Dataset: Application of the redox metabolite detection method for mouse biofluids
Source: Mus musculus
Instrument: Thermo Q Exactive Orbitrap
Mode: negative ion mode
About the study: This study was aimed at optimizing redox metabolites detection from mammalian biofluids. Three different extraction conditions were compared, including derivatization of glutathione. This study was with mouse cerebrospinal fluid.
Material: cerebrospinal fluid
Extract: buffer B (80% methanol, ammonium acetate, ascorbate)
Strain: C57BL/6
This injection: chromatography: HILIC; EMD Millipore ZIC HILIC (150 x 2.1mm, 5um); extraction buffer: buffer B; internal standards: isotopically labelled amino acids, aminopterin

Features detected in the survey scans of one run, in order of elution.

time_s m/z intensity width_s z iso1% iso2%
184 294.055 1.7e4 12 - - -
184 164.035 1.7e4 8 - - -
185 262.057 3.6e4 20 - - -
186 123.902 1.2e5 17 - - -
186 105.936 9.5e4 20 - - -
186 116.934 9.0e4 17 - - -
186 132.868 4.5e4 18 - - -
186 289.020 4.3e4 12 - - -
186 137.905 3.3e4 12 - - -
186 134.865 2.8e4 9 - - -
186 274.057 2.2e4 5 - - -
186 270.062 2.0e4 11 - - -
186 236.174 1.9e4 8 - - -
186 158.082 1.8e4 6 - - -
186 251.165 1.8e4 5 - - -
186 127.897 1.8e4 6 - - -
186 139.051 1.7e4 8 - - -
187 132.929 9.2e4 17 - - -
187 241.145 3.2e4 12 - - -
187 167.046 3.1e4 21 - - -
187 141.056 2.6e4 14 - - -
187 213.143 2.1e4 51 - - -
187 201.113 1.9e4 6 - - -
187 126.092 1.8e4 8 - - -
190 292.067 3.1e4 26 - - -
190 374.073 1.7e4 8 - - -
190 117.056 1.3e5 26 - - -
190 173.009 5.3e4 36 - - -
190 187.015 4.9e4 11 - - -
190 155.071 3.0e4 39 - - -
190 211.134 2.5e4 27 - - -
190 130.023 2.5e4 23 - - -
190 153.092 2.4e4 17 - - -
190 262.153 2.2e4 17 - - -
192 299.997 3.8e4 12 - - -
192 314.052 1.9e4 8 - - -
192 124.988 9.4e4 17 - - -
192 271.010 7.5e4 12 - - -
192 299.041 6.6e4 14 1 20 -
192 316.067 5.7e4 18 - - -
192 149.995 3.2e4 26 - - -
192 301.020 2.8e4 5 - - -
192 183.898 2.4e4 6 - - -
192 302.052 2.3e4 17 - - -
192 244.018 2.2e4 20 - - -
192 238.128 2.2e4 21 - - -
192 232.925 2.1e4 16 - - -
192 419.064 2.1e4 6 - - -
192 290.091 1.9e4 8 - - -
192 347.062 1.9e4 9 - - -
192 309.009 1.9e4 5 - - -
192 180.989 1.7e4 6 - - -
193 317.052 3.9e4 18 - - -
193 112.999 2.0e4 12 - - -
193 88.988 2.0e4 8 - - -
193 453.029 1.8e4 5 - - -
193 192.103 1.7e4 6 - - -
195 143.035 9.0e4 23 - - -
195 186.017 4.7e4 14 - - -
195 128.012 3.3e4 12 - - -
195 163.025 3.2e4 17 - - -
195 315.036 2.6e4 7 - - -
195 105.056 2.3e4 18 - - -
195 100.017 2.0e4 12 - - -
195 280.207 1.9e4 24 - - -
195 94.030 1.8e4 12 - - -
196 130.999 1.2e5 14 - - -
196 187.034 6.7e4 15 - - -
196 187.016 6.6e4 12 - - -
196 260.049 4.8e4 21 - - -
196 191.108 1.9e4 18 - - -
196 166.023 1.9e4 24 - - -
198 283.057 8.2e4 15 1 23 -
198 327.036 7.1e4 5 1 20 -
198 187.032 4.8e4 15 - - -
198 288.955 4.3e4 14 - - -
198 202.036 3.8e4 20 - - -
198 377.037 3.5e4 9 - - -
198 154.947 3.3e4 29 - - -
198 330.047 3.1e4 20 - - -
198 187.036 2.8e4 14 - - -
198 189.077 2.7e4 11 - - -
198 94.984 2.1e4 14 - - -
198 359.026 2.1e4 11 - - -
198 222.984 1.9e4 9 - - -
198 300.986 1.7e4 12 - - -
199 385.041 1.8e4 5 - - -
199 372.971 1.7e4 11 - - -
199 227.104 3.2e4 11 - - -
199 91.040 3.0e4 42 - - -
199 218.031 2.7e4 15 - - -
199 244.985 2.7e4 7 - - -
199 230.031 2.5e4 14 - - -
201 119.035 9.4e4 17 - - -
201 313.057 8.3e4 15 - - -
201 213.002 2.9e4 12 - - -
201 142.051 1.8e4 9 - - -
202 405.029 3.3e4 12 - - -
202 191.020 1.1e5 21 - - -
202 168.030 3.8e4 32 - - -
202 274.057 2.6e4 12 - - -
202 127.999 2.6e4 15 - - -
202 223.077 1.8e4 17 - - -
202 166.015 1.7e4 12 - - -
204 254.031 2.1e4 15 - - -
204 115.004 5.0e4 35 - - -
204 219.015 2.7e4 17 - - -
204 187.017 2.5e4 6 - - -
204 166.066 2.4e4 6 - - -
204 112.040 2.4e4 15 - - -
204 207.139 2.2e4 23 - - -
204 123.020 2.1e4 11 - - -
204 164.978 1.8e4 11 - - -
205 139.076 4.9e4 15 - - -
205 108.009 4.7e4 12 - - -
205 142.015 2.0e4 29 - - -
205 109.029 1.9e4 9 - - -
205 145.087 1.8e4 20 - - -
205 107.934 1.8e4 12 - - -
205 112.999 1.7e4 12 - - -
205 123.045 1.7e4 21 - - -
207 220.046 1.2e5 10 - - -
207 179.994 7.4e4 17 - - -
207 373.042 6.6e4 12 - - -
207 140.035 4.4e4 27 - - -
207 465.305 2.1e4 5 - - -
207 277.056 2.1e4 14 - - -
207 153.092 2.1e4 17 - - -
207 94.984 1.9e4 11 - - -
207 269.030 1.8e4 15 - - -
207 395.047 1.7e4 6 - - -
208 217.035 1.2e5 15 - - -
208 345.047 9.0e4 12 1 16 -
208 185.057 8.5e4 15 - - -
208 113.036 7.5e4 17 - - -
208 155.994 5.8e4 20 - - -
208 149.061 2.5e4 30 - - -
208 123.009 2.2e4 12 - - -
208 136.974 2.1e4 20 - - -
208 103.004 2.0e4 14 - - -
208 86.025 1.9e4 18 - - -
208 155.035 1.8e4 9 - - -
208 173.118 1.8e4 14 - - -
208 149.981 1.8e4 8 - - -
208 126.092 1.7e4 9 - - -
208 96.970 1.7e4 14 - - -
210 288.072 8.9e4 15 - - -
210 93.046 5.5e4 17 - - -
210 228.051 4.1e4 15 - - -
210 93.019 4.1e4 20 - - -
210 271.046 3.7e4 13 - - -
210 103.999 3.1e4 27 - - -
210 166.023 2.1e4 14 - - -
210 213.016 2.0e4 8 - - -
211 251.165 2.2e4 12 - - -
211 125.097 2.0e4 11 - - -
211 130.051 1.8e4 14 - - -
211 210.041 1.8e4 14 - - -
211 252.073 1.7e4 21 - - -
213 151.999 3.5e4 17 - - -
214 184.999 1.1e5 15 - - -
214 182.046 9.2e4 17 - - -
214 212.056 5.4e4 20 - - -
214 151.051 4.9e4 30 - - -
214 258.062 4.2e4 14 - - -
214 230.067 4.2e4 12 - - -
214 224.083 4.2e4 27 - - -
214 168.999 3.5e4 14 - - -
214 125.061 2.7e4 75 - - -
214 299.089 2.5e4 41 - - -
214 232.925 2.1e4 9 - - -
214 251.096 1.8e4 11 - - -
216 114.936 7.8e4 53 - - -
216 250.057 7.0e4 23 - - -
216 307.084 4.1e4 8 - - -
216 253.019 3.5e4 9 - - -
216 156.943 2.3e4 18 - - -
216 397.227 1.9e4 6 - - -
216 545.078 1.7e4 9 - - -
217 115.004 7.7e4 32 - - -
217 129.031 4.8e4 15 - - -
217 169.087 4.5e4 57 - - -
217 112.040 2.8e4 27 - - -
217 197.020 2.4e4 18 - - -
217 246.984 2.4e4 9 - - -
217 198.041 2.2e4 8 - - -
219 381.068 2.3e4 18 - - -
219 185.020 5.7e4 20 - - -
219 153.986 4.1e4 18 - - -
219 173.082 3.0e4 36 - - -
219 182.989 2.9e4 14 - - -
219 178.996 2.7e4 11 - - -
219 191.108 2.5e4 27 - - -
219 334.896 2.5e4 5 - - -
219 144.975 2.4e4 53 - - -
219 223.134 2.3e4 6 - - -
219 201.113 2.3e4 21 - - -
220 281.078 2.1e4 23 - - -
221 393.008 1.2e5 12 - - -
221 185.016 1.2e5 20 - - -
221 154.015 8.3e4 24 - - -
221 145.051 7.5e4 39 - - -
221 135.056 7.3e4 32 - - -
221 133.041 4.7e4 18 - - -
221 221.030 4.5e4 35 - - -
221 220.147 4.3e4 10 - - -
221 125.996 3.1e4 18 - - -
221 105.056 2.2e4 38 - - -
221 360.889 2.0e4 26 - - -
221 295.264 1.7e4 9 - - -
222 111.020 9.7e4 38 - - -
222 96.993 3.7e4 18 - - -
222 185.023 2.8e4 14 - - -
222 184.995 2.6e4 8 - - -
222 133.066 2.4e4 11 - - -
222 159.103 2.2e4 27 - - -
222 371.026 2.0e4 11 - - -
222 301.020 1.8e4 6 - - -
224 127.040 3.7e4 42 - - -
224 153.092 2.5e4 27 - - -
224 80.012 2.5e4 12 - - -
224 394.011 2.4e4 6 - - -
225 156.030 1.2e5 8 - - -
225 269.987 1.0e5 16 - - -
225 288.036 5.1e4 16 - - -
225 284.041 3.6e4 15 - - -
225 146.966 2.1e4 14 - - -
225 315.036 1.9e4 3 - - -
225 167.058 1.8e4 6 - - -
225 395.390 1.8e4 9 - - -
225 221.155 1.8e4 8 - - -
225 123.045 1.7e4 6 - - -
227 81.046 4.2e4 17 - - -
227 77.970 2.9e4 30 - - -
227 307.264 2.5e4 5 - - -
227 213.015 2.3e4 23 - - -
227 123.009 2.2e4 6 - - -
227 306.985 2.0e4 5 - - -
227 297.280 1.9e4 17 - - -
227 275.168 1.9e4 6 - - -
227 180.990 1.8e4 12 - - -
227 258.985 1.7e4 6 - - -
228 312.955 2.7e4 17 - - -
228 213.041 2.1e4 6 - - -
228 125.072 2.1e4 9 - - -
228 86.025 2.0e4 8 - - -
228 128.997 1.9e4 11 - - -
228 204.051 1.7e4 9 - - -
228 223.077 1.7e4 15 - - -
230 207.139 2.5e4 11 - - -
230 128.007 2.4e4 17 - - -
231 96.977 1.2e5 21 - - -
231 257.981 1.1e5 21 - - -
231 112.004 4.9e4 20 - - -
231 207.012 3.0e4 84 - - -
231 261.025 3.0e4 12 - - -
231 224.028 1.7e4 3 - - -
233 332.034 1.1e5 14 1 16 -
233 100.040 7.9e4 30 - - -
233 172.025 4.9e4 17 - - -
233 176.028 3.0e4 21 - - -
233 210.002 2.9e4 14 - - -
233 244.906 2.8e4 3 - - -
233 294.904 2.6e4 15 - - -
233 287.004 2.4e4 12 - - -
233 280.903 2.3e4 12 - - -
233 231.051 2.3e4 15 - - -
233 156.943 1.8e4 17 - - -
233 138.941 1.8e4 14 - - -
233 285.271 1.8e4 9 - - -
233 310.878 1.7e4 6 - - -
234 142.998 3.8e4 15 - - -
234 276.932 2.7e4 15 - - -
234 199.036 2.3e4 9 - - -
234 151.076 2.2e4 35 - - -
234 307.067 2.1e4 12 - - -
234 227.129 2.0e4 11 - - -
234 221.118 1.7e4 12 - - -
234 139.076 1.7e4 12 - - -
236 220.936 3.4e4 15 - - -
236 173.046 2.4e4 17 - - -
236 232.046 2.4e4 16 - - -
236 213.150 2.1e4 14 - - -
236 149.061 1.9e4 18 - - -
236 192.103 1.9e4 17 - - -
236 153.992 1.7e4 11 - - -
236 166.066 1.7e4 15 - - -
236 132.868 1.7e4 11 - - -
237 137.024 3.0e4 39 - - -
237 166.051 2.6e4 42 - - -
237 213.143 1.9e4 8 - - -
239 157.034 3.7e4 18 - - -
239 240.013 3.0e4 3 - - -
239 173.082 2.7e4 17 - - -
239 181.014 2.5e4 8 - - -
239 333.047 2.3e4 21 - - -
239 287.041 2.2e4 21 - - -
239 139.999 2.1e4 18 - - -
239 260.929 2.0e4 11 - - -
239 97.029 1.8e4 15 - - -
239 133.066 1.8e4 12 - - -
240 320.896 3.4e4 36 - - -
240 184.025 4.9e4 21 - - -
240 75.011 4.2e4 5 - - -
240 361.042 3.5e4 26 - - -
240 313.165 3.0e4 6 - - -
240 257.067 2.8e4 11 - - -
240 146.966 2.7e4 14 - - -
240 188.056 2.4e4 14 - - -
240 187.061 2.3e4 30 - - -
240 251.067 2.2e4 18 - - -
240 233.191 2.0e4 11 - - -
240 271.057 2.0e4 6 - - -
240 125.900 1.8e4 9 - - -
241 319.067 2.2e4 8 - - -
242 200.020 1.1e5 27 - - -
242 215.067 7.9e4 17 - - -
242 154.999 4.7e4 27 - - -
242 93.019 3.0e4 6 - - -
242 75.006 2.7e4 12 - - -
242 339.327 1.8e4 42 - - -
242 164.035 1.6e4 6 - - -
243 247.046 4.6e4 12 - - -
243 332.062 1.7e4 12 - - -
245 159.030 4.3e4 20 - - -
245 153.031 2.5e4 24 - - -
245 94.984 2.4e4 8 - - -
245 227.129 2.0e4 9 - - -
246 130.999 1.3e5 18 - - -
246 142.999 7.7e4 15 - - -
246 219.015 3.9e4 24 - - -
246 88.988 3.8e4 33 - - -
246 130.015 2.5e4 17 - - -
246 103.007 2.4e4 8 - - -
246 155.072 2.4e4 8 - - -
246 167.037 2.2e4 6 - - -
246 141.056 1.7e4 11 - - -
248 115.999 6.0e4 18 - - -
248 232.925 2.1e4 12 - - -
248 221.155 2.0e4 6 - - -
248 139.077 1.9e4 15 - - -
248 213.143 1.8e4 9 - - -
248 167.071 1.7e4 6 - - -
249 93.019 2.6e4 11 - - -
249 125.097 2.4e4 24 - - -
249 163.077 2.1e4 12 - - -
249 166.066 1.6e4 12 - - -
251 96.977 1.2e5 20 - - -
251 74.001 4.0e4 18 - - -
251 111.045 3.3e4 57 - - -
251 75.011 2.9e4 6 - - -
251 112.999 1.9e4 32 - - -
251 295.207 1.9e4 6 - - -
251 233.191 1.7e4 8 - - -
252 198.041 3.8e4 21 - - -
252 244.985 3.2e4 12 - - -
252 288.072 2.9e4 20 - - -
252 188.028 2.5e4 9 - - -
252 166.023 2.3e4 12 - - -
252 153.092 2.2e4 9 - - -
252 201.004 2.0e4 17 - - -
252 96.009 1.9e4 15 - - -
252 155.083 1.9e4 6 - - -
252 332.976 1.8e4 11 - - -
252 272.041 1.7e4 11 - - -
254 134.047 9.6e4 26 - - -
254 125.061 2.4e4 9 - - -
254 159.103 2.1e4 35 - - -
254 181.014 1.8e4 11 - - -
255 189.004 7.7e4 15 - - -
255 221.067 4.9e4 21 - - -
255 194.530 4.3e4 24 - - -
255 110.036 2.1e4 8 - - -
255 213.015 2.0e4 23 - - -
255 181.992 1.7e4 12 - - -
255 381.374 1.7e4 8 - - -
257 219.107 5.8e4 21 - - -
257 148.033 1.9e4 23 - - -
257 191.108 1.9e4 20 - - -
257 224.028 1.7e4 11 - - -
257 100.004 1.7e4 6 - - -
257 251.165 1.7e4 12 - - -
258 422.094 5.2e4 21 - - -
258 152.981 4.0e4 21 - - -
258 251.041 2.3e4 10 - - -
258 155.083 1.8e4 9 - - -
258 125.024 1.8e4 14 - - -
258 212.075 1.6e4 15 - - -
259 243.012 4.6e4 18 - - -
260 390.068 5.9e4 21 - - -
260 275.022 5.7e4 6 - - -
260 465.050 5.2e4 13 1 16 -
260 110.976 4.6e4 15 - - -
260 232.925 2.9e4 4 - - -
260 112.004 2.8e4 26 - - -
260 253.019 2.6e4 11 - - -
260 201.113 2.2e4 53 - - -
260 363.038 2.1e4 12 - - -
260 280.903 2.0e4 5 - - -
260 252.073 2.0e4 3 - - -
